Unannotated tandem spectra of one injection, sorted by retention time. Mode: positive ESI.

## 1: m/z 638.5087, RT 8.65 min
    89.9901(35)
    158.9629(52)
    166.0927(54)
    183.1100(34)
    205.0891(41)
    256.7773(31)
    270.1220(31)
    284.2405(30)
    284.2951(69)
    285.1667(33)
    311.2959(29)
    312.3214(30)
    336.3231(100)
    337.3246(46)
    338.3321(46)
    338.3653(35)
    339.3480(52)
    341.3867(30)
    356.2672(29)
    480.8412(34)
    532.4521(33)
    560.7313(30)
    583.4269(29)
    619.3857(29)
    635.1555(40)
    635.5966(50)
    636.3452(31)
    636.4225(30)

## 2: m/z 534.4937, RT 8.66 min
    228.2330(6)
    256.2627(100)
    257.2654(19)
    515.2451(3)

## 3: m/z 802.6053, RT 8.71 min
    111.1156(23)
    121.1048(19)
    135.1132(24)
    184.0716(100)
    220.9359(28)
    226.9502(73)
    233.2536(20)
    243.9662(19)
    265.2505(21)
    275.9158(29)
    293.2914(23)
    307.3000(29)
    338.2967(29)
    367.3211(99)
    368.3242(69)
    369.1915(26)
    447.2934(20)
    466.8183(32)
    511.3157(21)
    515.2405(20)
    534.4930(21)
    535.4750(27)
    535.4866(20)
    612.6276(23)
    618.5939(19)
    619.4550(32)
    734.5248(22)
    793.3267(20)

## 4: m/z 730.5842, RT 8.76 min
    121.1069(27)
    126.0999(38)
    145.0240(27)
    167.1761(39)
    168.0805(28)
    183.2150(35)
    184.0718(100)
    223.2033(28)
    244.1557(32)
    305.1780(30)
    307.3015(46)
    312.3565(33)
    325.2793(34)
    339.2867(97)
    340.2914(53)
    353.3000(30)
    354.6809(28)
    364.3197(30)
    365.3078(30)
    367.3157(31)
    452.3132(28)
    572.5247(29)
    588.5641(32)
    589.5392(35)
    589.5754(28)
    591.5690(67)
    689.3619(28)
    710.3854(33)

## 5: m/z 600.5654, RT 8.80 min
    132.1060(38)
    147.1134(43)
    181.1157(41)
    189.1443(32)
    197.1364(48)
    211.1488(55)
    214.1361(31)
    230.1866(31)
    256.2707(47)
    272.2541(48)
    284.2948(77)
    300.2893(100)
    300.3171(32)
    301.3063(32)
    313.2041(48)
    313.3168(32)
    329.2453(75)
    349.2627(35)
    361.2964(31)
    373.2995(32)
    530.0954(35)
    534.4706(67)
    535.5542(39)
    538.5164(56)
    540.5155(34)
    541.3741(41)
    574.3605(32)
    597.5970(33)

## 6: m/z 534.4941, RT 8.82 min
    106.8778(5)
    147.1129(5)
    158.9648(6)
    174.2206(6)
    209.7755(5)
    216.0966(6)
    228.2306(39)
    229.2361(5)
    256.1689(5)
    256.2631(100)
    256.3103(5)
    257.2706(15)
    295.2875(5)
    296.2556(5)
    302.3010(6)
    305.1781(6)
    309.2733(11)
    329.2450(7)
    330.2486(5)
    334.9131(5)
    335.1935(5)
    470.4050(5)
    490.3345(5)
    501.2207(5)
    502.2668(5)
    531.3594(5)
    532.3552(29)
    532.8598(30)

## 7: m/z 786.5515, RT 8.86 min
    138.0723(15)
    184.0730(100)
    185.0759(26)
    186.0691(14)
    196.0673(13)
    210.9814(15)
    216.1142(17)
    294.2870(13)
    298.9182(15)
    306.2493(15)
    362.3258(13)
    389.2498(14)
    403.2805(20)
    421.3077(16)
    439.2837(15)
    468.2851(16)
    486.1902(15)
    601.5027(24)
    603.4704(14)
    604.5369(17)
    631.5834(13)
    642.5221(16)
    716.4996(22)
    717.5178(15)
    721.3376(14)
    727.4599(21)
    728.4785(47)
    783.5082(19)

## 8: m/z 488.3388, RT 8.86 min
    97.1026(93)
    123.0430(100)
    144.0747(84)
    166.0902(100)
    173.1302(80)
    185.0990(96)
    201.1998(73)
    220.9242(71)
    223.1500(71)
    262.1629(80)
    268.9629(89)
    322.7661(96)
    331.2651(73)
    333.1066(79)
    335.2216(73)
    338.3069(71)
    342.2437(71)
    378.1266(79)
    390.3252(79)
    412.2287(79)
    419.2097(75)
    419.3096(84)
    423.3023(84)
    431.3920(82)
    485.4745(80)
    485.7693(82)
    485.8043(79)
    486.6859(75)

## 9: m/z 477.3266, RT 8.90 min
    97.0633(15)
    125.0568(22)
    126.0795(21)
    135.0414(13)
    153.0535(36)
    154.0561(15)
    155.0588(14)
    171.0623(100)
    172.0770(18)
    172.1015(16)
    180.0412(14)
    215.9532(14)
    253.0704(20)
    262.8716(14)
    279.1629(14)
    305.1686(14)
    305.7480(15)
    306.1674(16)
    335.1823(16)
    365.1929(54)
    377.2101(15)
    402.3619(14)
    417.2892(29)
    437.2338(14)
    474.3470(30)
    475.2721(14)
    475.3569(18)
    475.5043(15)

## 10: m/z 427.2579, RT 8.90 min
    142.0857(30)
    164.9848(100)
    165.9852(44)
    166.9832(38)
    194.9940(64)
    195.9979(32)
    196.9870(40)
    197.0117(54)
    198.0170(46)
    198.9686(42)
    198.9880(41)
    199.9931(30)
    200.9712(33)
    210.9881(60)
    212.8893(30)
    213.0045(78)
    213.0258(34)
    214.9865(88)
    229.0005(38)
    243.2056(34)
    247.0127(37)
    247.0420(30)
    247.0628(48)
    252.1323(33)
    253.0648(34)
    263.0569(30)
    265.0788(65)
    266.0965(31)

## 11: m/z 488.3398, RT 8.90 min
    158.9678(9)
    166.0900(10)
    171.1104(9)
    175.1458(14)
    199.1482(9)
    217.0770(9)
    224.0896(10)
    226.9494(17)
    289.2214(8)
    293.8740(9)
    308.1559(8)
    308.9035(19)
    355.2578(16)
    358.3235(8)
    376.3260(11)
    389.2332(13)
    389.3509(9)
    391.3432(8)
    398.2711(9)
    419.2400(8)
    419.3499(9)
    423.2364(18)
    427.3874(8)
    481.2509(10)
    482.1589(9)
    486.3958(8)
    486.4836(11)
    488.3341(100)

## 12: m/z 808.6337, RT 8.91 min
    121.1091(5)
    124.9987(5)
    168.0825(4)
    182.1598(6)
    184.0719(100)
    185.0775(5)
    186.0716(5)
    196.0684(13)
    207.9984(4)
    226.9540(5)
    263.2071(4)
    291.1696(4)
    366.9019(4)
    389.2999(4)
    433.3372(4)
    438.3158(4)
    441.3055(5)
    447.2540(4)
    466.2982(4)
    471.2548(4)
    496.3399(4)
    510.2052(5)
    545.3242(4)
    683.4902(6)
    747.5552(5)
    750.5005(4)
    781.6389(4)
    805.5949(4)

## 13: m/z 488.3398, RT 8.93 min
    132.9850(26)
    158.9664(23)
    204.1411(23)
    213.1240(21)
    226.9471(40)
    232.1335(28)
    237.2677(16)
    265.2012(24)
    277.7849(15)
    308.9063(17)
    321.2019(20)
    355.2795(15)
    389.3423(18)
    390.8232(24)
    417.7783(20)
    419.2106(17)
    420.2904(21)
    420.3638(14)
    436.1771(15)
    447.3152(18)
    449.3305(19)
    449.3896(17)
    459.3526(14)
    473.8913(22)
    480.8268(16)
    485.4730(19)
    486.4766(22)
    488.3328(100)

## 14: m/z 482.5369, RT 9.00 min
    95.9418(25)
    165.0944(29)
    189.0144(26)
    198.2174(24)
    203.2162(30)
    205.1858(25)
    209.9424(20)
    212.2369(27)
    222.9537(29)
    225.1240(22)
    226.2511(34)
    230.2461(100)
    231.2560(21)
    231.2802(27)
    252.2049(20)
    258.2825(50)
    283.8849(28)
    284.2574(23)
    286.3113(75)
    287.3134(39)
    301.1467(23)
    302.1417(31)
    303.1417(25)
    314.3381(23)
    320.2978(20)
    413.2182(20)
    413.2591(65)
    464.4061(24)

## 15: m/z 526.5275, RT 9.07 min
    107.0834(10)
    134.0171(9)
    146.9005(12)
    198.2192(9)
    199.1565(11)
    215.2318(11)
    226.2535(11)
    229.2369(11)
    242.2439(42)
    248.9462(10)
    251.2487(10)
    256.2617(66)
    257.2672(40)
    270.2787(36)
    271.2752(10)
    283.2612(100)
    284.2686(18)
    289.2923(11)
    297.2765(75)
    298.2830(22)
    299.2927(9)
    311.2916(55)
    312.3022(10)
    312.3299(9)
    313.1512(9)
    361.2395(12)
    391.2754(17)
    488.2397(10)

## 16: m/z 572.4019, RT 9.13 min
    113.1397(6)
    114.1214(6)
    134.0635(7)
    141.0896(8)
    167.0633(7)
    175.1540(8)
    202.1244(10)
    203.1457(6)
    235.1290(8)
    248.1292(21)
    248.1541(14)
    256.2648(7)
    266.1382(29)
    280.2978(7)
    284.2879(7)
    317.1765(6)
    331.6674(8)
    332.2508(7)
    348.1468(6)
    400.2479(7)
    401.2523(10)
    439.1416(6)
    460.2655(18)
    461.2714(11)
    512.3690(17)
    513.3770(8)
    570.5259(8)
    572.3942(100)

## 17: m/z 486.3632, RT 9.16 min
    132.0903(42)
    135.0787(36)
    228.2357(60)
    246.9299(23)
    262.1067(50)
    272.2415(40)
    283.2626(27)
    284.2610(30)
    350.8934(23)
    372.3401(35)
    374.2301(100)
    374.2808(15)
    374.4078(11)
    375.2355(65)
    375.7984(21)
    376.2414(33)
    385.2613(35)
    415.2633(28)
    446.3146(43)
    453.8295(26)
    466.4023(27)
    480.8070(13)
    481.1734(18)
    483.5235(27)
    484.4555(28)
    484.7751(45)

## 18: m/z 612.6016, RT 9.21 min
    108.0882(29)
    135.0000(23)
    226.9528(22)
    227.1971(19)
    247.1642(23)
    255.2467(18)
    277.1430(19)
    277.1993(19)
    284.2574(19)
    311.2932(100)
    312.2942(51)
    312.3235(19)
    313.3030(47)
    338.4057(20)
    346.3365(25)
    357.3494(23)
    362.1101(20)
    389.2494(18)
    435.2527(23)
    459.4394(19)
    471.3719(20)
    471.5188(19)
    497.3890(25)
    528.4167(22)
    555.4316(20)
    557.3481(18)
    593.8359(20)
    609.5463(20)

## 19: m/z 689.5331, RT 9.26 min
    111.0781(22)
    140.0474(23)
    144.0153(20)
    156.0421(18)
    166.1237(19)
    186.1181(23)
    227.9595(19)
    244.9151(22)
    256.2903(19)
    262.2567(26)
    265.2802(26)
    312.3288(26)
    339.2849(20)
    354.2023(19)
    385.3786(18)
    385.4176(21)
    390.2628(20)
    398.6651(20)
    487.4679(18)
    517.4798(27)
    520.3921(21)
    534.4895(100)
    535.4940(84)
    538.5977(22)
    554.4952(18)
    585.3945(20)
    606.8923(22)
    686.5076(26)

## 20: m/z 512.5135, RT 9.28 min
    106.9498(19)
    123.0828(28)
    151.1497(19)
    158.9580(21)
    175.9497(28)
    184.0965(26)
    209.0647(30)
    226.9593(21)
    228.2336(26)
    230.2412(25)
    256.2640(100)
    257.2656(50)
    274.2633(21)
    283.2669(62)
    284.2722(31)
    285.2691(48)
    311.2917(31)
    341.3024(25)
    369.1918(24)
    372.8121(19)
    478.2674(21)
    478.4981(33)
    479.5132(49)
    505.5621(20)
    509.2449(20)
    509.5143(20)
    510.3029(24)
    510.3390(24)

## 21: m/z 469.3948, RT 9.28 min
    116.0608(46)
    131.0021(45)
    172.1137(54)
    274.2896(33)
    282.3125(56)
    283.3293(29)
    324.1506(12)
    330.8743(37)
    351.1577(42)
    370.8752(31)
    374.0805(46)
    381.2388(31)
    399.3281(48)
    434.2699(44)
    435.9668(25)
    467.3517(23)
    469.3889(100)

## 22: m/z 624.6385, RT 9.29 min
    98.0339(15)
    130.0046(20)
    132.9855(17)
    138.9713(16)
    140.9619(18)
    201.1152(18)
    213.1306(17)
    216.9172(16)
    218.9098(16)
    221.1461(17)
    264.1279(14)
    283.2657(16)
    288.9141(15)
    305.1783(17)
    311.2950(31)
    312.2390(17)
    312.2865(15)
    322.1698(18)
    328.3214(32)
    339.3243(16)
    340.3632(23)
    341.3551(23)
    373.0502(19)
    517.6139(20)
    621.5413(21)
    622.3101(14)
    622.4382(17)
    624.6305(100)

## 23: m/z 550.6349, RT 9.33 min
    142.9407(21)
    143.1048(29)
    180.0922(22)
    217.9251(31)
    223.1174(27)
    226.9514(22)
    239.1319(25)
    240.9160(26)
    253.1475(23)
    264.8687(24)
    276.9379(25)
    299.3552(26)
    329.1834(29)
    347.2292(32)
    363.1594(22)
    371.1550(25)
    380.1096(31)
    398.3034(32)
    453.7996(20)
    464.7455(31)
    490.2423(20)
    507.1376(23)
    516.2755(22)
    527.9598(29)
    537.1027(29)
    548.2271(26)
    548.4088(23)
    550.6312(100)

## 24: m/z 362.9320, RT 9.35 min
    53.9118(13)
    77.8981(28)
    95.0925(34)
    158.9678(100)
    159.9711(35)
    183.1264(28)
    184.1074(11)
    191.1800(26)
    213.1684(33)
    217.1185(32)
    223.1501(26)
    226.9484(57)
    229.1862(54)
    233.7646(36)
    251.1231(33)
    252.1876(34)
    253.1918(25)
    289.2557(24)
    305.1576(29)
    305.1992(32)
    308.0098(27)
    334.1677(23)
    357.2256(32)
    361.1647(36)
    361.2219(32)
    361.3159(34)
    361.3915(25)

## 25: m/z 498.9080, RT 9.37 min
    88.8710(14)
    143.8814(12)
    149.8053(13)
    155.0156(13)
    158.9647(90)
    162.8101(13)
    163.1148(10)
    212.2371(11)
    224.0987(11)
    226.9522(100)
    228.2144(19)
    230.1777(11)
    240.0892(12)
    261.8988(11)
    289.2115(14)
    295.0210(11)
    301.1644(13)
    305.1885(11)
    311.2959(13)
    311.3275(15)
    312.3215(12)
    365.1061(11)
    438.2370(11)
    441.1815(13)
    454.8125(10)
    461.2059(14)
    468.7155(17)
    482.2903(14)

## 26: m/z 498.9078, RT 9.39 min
    90.9776(19)
    122.0938(25)
    123.1201(23)
    158.7972(13)
    158.9619(100)
    159.9710(24)
    184.8868(36)
    211.1285(18)
    212.2389(27)
    212.2687(20)
    217.1121(22)
    226.2533(16)
    226.9482(77)
    227.2686(15)
    228.2472(15)
    228.9509(17)
    253.1027(18)
    254.1258(13)
    256.2577(18)
    296.0977(20)
    296.9197(16)
    300.8776(21)
    385.2369(20)
    423.4285(16)
    432.3894(16)
    433.3412(20)
    441.3105(23)
    496.3310(25)

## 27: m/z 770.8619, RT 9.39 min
    97.8624(10)
    106.9393(9)
    127.1492(10)
    155.0822(9)
    157.1000(9)
    158.9652(10)
    184.0715(100)
    226.9492(49)
    230.2498(11)
    249.0686(8)
    271.2343(8)
    294.9399(16)
    336.9432(9)
    362.9283(32)
    392.2722(8)
    393.2971(9)
    427.0131(8)
    430.9097(34)
    482.3596(9)
    563.5601(8)
    632.5670(9)
    635.5319(9)
    657.5967(9)
    709.5059(14)
    748.4944(10)
    751.9592(8)
    767.6240(13)
    768.6020(15)

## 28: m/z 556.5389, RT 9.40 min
    66.0914(12)
    98.8625(10)
    104.0670(11)
    142.9332(10)
    216.9158(12)
    225.0433(13)
    226.9539(13)
    232.1399(11)
    242.2500(12)
    243.0938(12)
    243.2489(16)
    254.8174(13)
    256.2646(13)
    282.0948(12)
    283.2599(71)
    284.2635(39)
    308.8957(23)
    311.2932(100)
    312.2928(45)
    312.3351(11)
    317.1871(12)
    353.3146(11)
    369.1835(13)
    401.9310(11)
    443.3099(10)
    474.2515(10)
    503.3767(10)
    554.8589(11)

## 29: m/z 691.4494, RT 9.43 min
    137.0201(41)
    144.0172(48)
    158.9652(36)
    162.0310(100)
    184.0677(35)
    188.1473(37)
    206.1041(50)
    226.9449(61)
    251.0916(37)
    269.1172(42)
    270.0923(40)
    302.2177(34)
    313.2110(34)
    348.2151(40)
    382.3613(35)
    385.0886(39)
    442.2971(36)
    508.7952(45)
    534.4774(34)
    538.5182(52)
    546.3652(43)
    556.4811(77)
    622.4529(34)
    632.4476(54)
    638.4508(61)
    682.7067(37)
    687.4179(34)
    689.4867(42)

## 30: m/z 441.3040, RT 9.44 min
    171.0065(30)
    240.8818(27)
    240.9096(8)
    250.2567(23)
    262.9072(22)
    283.2654(27)
    315.1589(59)
    353.2327(28)
    365.1934(27)
    371.1644(43)
    382.3732(19)
    385.2060(22)
    387.2699(10)
    435.2773(14)
    438.8616(15)
    439.2200(32)
    439.3284(22)
    441.3005(100)

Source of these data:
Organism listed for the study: Bryozoan and Tunicates
Instrument: maXis
Study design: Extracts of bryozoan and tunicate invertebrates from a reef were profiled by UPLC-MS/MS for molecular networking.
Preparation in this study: Invertebrate extracts analysed by UPLC-MS/MS on a maXis instrument.
Method: UPLC-MS/MS, maXis
Material: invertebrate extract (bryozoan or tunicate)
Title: Moorea Reef Invertebrate Interactions UPLC MS/MS
Tags: SILAC, Yeast
MassIVE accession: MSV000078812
